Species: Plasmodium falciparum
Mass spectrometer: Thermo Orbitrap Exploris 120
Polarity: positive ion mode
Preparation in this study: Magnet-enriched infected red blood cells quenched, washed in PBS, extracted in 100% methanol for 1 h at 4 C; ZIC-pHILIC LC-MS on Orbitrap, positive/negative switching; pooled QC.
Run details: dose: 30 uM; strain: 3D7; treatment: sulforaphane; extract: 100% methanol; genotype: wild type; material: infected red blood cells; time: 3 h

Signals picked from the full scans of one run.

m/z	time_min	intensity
87.736	3.46	4.7e6
84.733	3.51	4.4e6
760.585	3.53	8.3e8
786.600	3.53	1.7e8
735.573	3.53	4.5e7
84.510	3.53	4.0e7
84.622	3.53	1.8e7
716.523	3.53	1.1e7
87.625	3.53	9.5e6
740.523	3.53	9.0e6
369.352	3.53	8.1e6
84.286	3.53	7.0e6
767.542	3.53	4.2e6
87.512	3.53	3.7e6
743.542	3.53	3.3e6
763.594	3.57	1.7e7
87.625	3.59	9.7e6
84.733	3.59	4.4e6
760.621	3.59	3.6e6
734.570	3.69	1.0e8
84.510	3.69	3.7e7
813.620	3.69	8.4e6
87.401	3.69	7.3e6
742.540	3.69	6.9e6
760.549	3.69	6.4e6
81.619	3.69	5.1e6
84.733	3.69	4.4e6
87.625	3.81	1.2e7
87.736	3.90	6.6e6
776.607	3.90	5.1e6
760.621	3.90	3.5e6
760.631	3.95	5.1e6
812.617	3.97	1.8e7
84.622	3.97	1.7e7
768.554	3.97	7.3e6
746.604	3.97	4.1e6
814.631	3.97	3.1e6
212.095	4.00	1.9e7
638.572	4.00	8.8e6
748.586	4.00	6.0e6
636.557	4.00	4.9e6
612.557	4.00	3.9e6
84.510	4.01	3.5e7
775.604	4.01	1.8e7
736.576	4.01	1.1e7
744.590	4.01	8.7e6
87.401	4.01	7.4e6
87.736	4.01	6.7e6
788.597	4.01	4.3e6
87.512	4.01	3.6e6
719.542	4.03	1.1e7
745.558	4.03	6.3e6
769.558	4.03	3.8e6
84.510	4.06	3.3e7
789.619	4.21	1.6e8
774.601	4.21	3.9e7
84.510	4.21	3.1e7
718.539	4.21	2.5e7
84.622	4.21	1.4e7
87.736	4.21	7.3e6
87.401	4.21	6.8e6
749.589	4.21	3.0e6
87.625	4.22	1.5e7
752.560	4.22	4.8e6
84.622	4.29	1.4e7
791.626	4.32	7.9e6
788.615	4.35	3.4e8
87.625	4.35	1.6e7
744.555	4.35	1.3e7
87.401	4.35	6.4e6
87.736	4.41	7.1e6
84.510	4.42	2.5e7
816.648	4.42	3.2e6
81.619	4.51	3.3e6
87.625	4.54	1.4e7
79.021	4.56	4.0e6
84.510	4.61	2.1e7
802.632	4.61	3.2e6
87.736	4.70	6.2e6
84.510	4.79	1.7e7
87.401	4.79	3.8e6
87.625	4.83	1.2e7
79.021	4.90	5.6e6
87.736	4.96	4.8e6
87.736	5.08	4.8e6
178.035	5.09	1.3e7
84.510	5.20	1.1e7
84.510	5.26	9.3e6
178.035	5.28	1.6e7
79.021	5.32	6.2e6
84.622	5.38	4.3e6
876.801	5.38	3.1e6
130.159	5.41	3.5e6
788.545	5.43	3.2e6
79.021	5.45	5.9e6
812.544	5.45	3.4e6
79.021	5.49	6.7e6
79.021	5.61	7.3e6
130.159	5.66	4.6e6
178.035	5.70	2.1e7
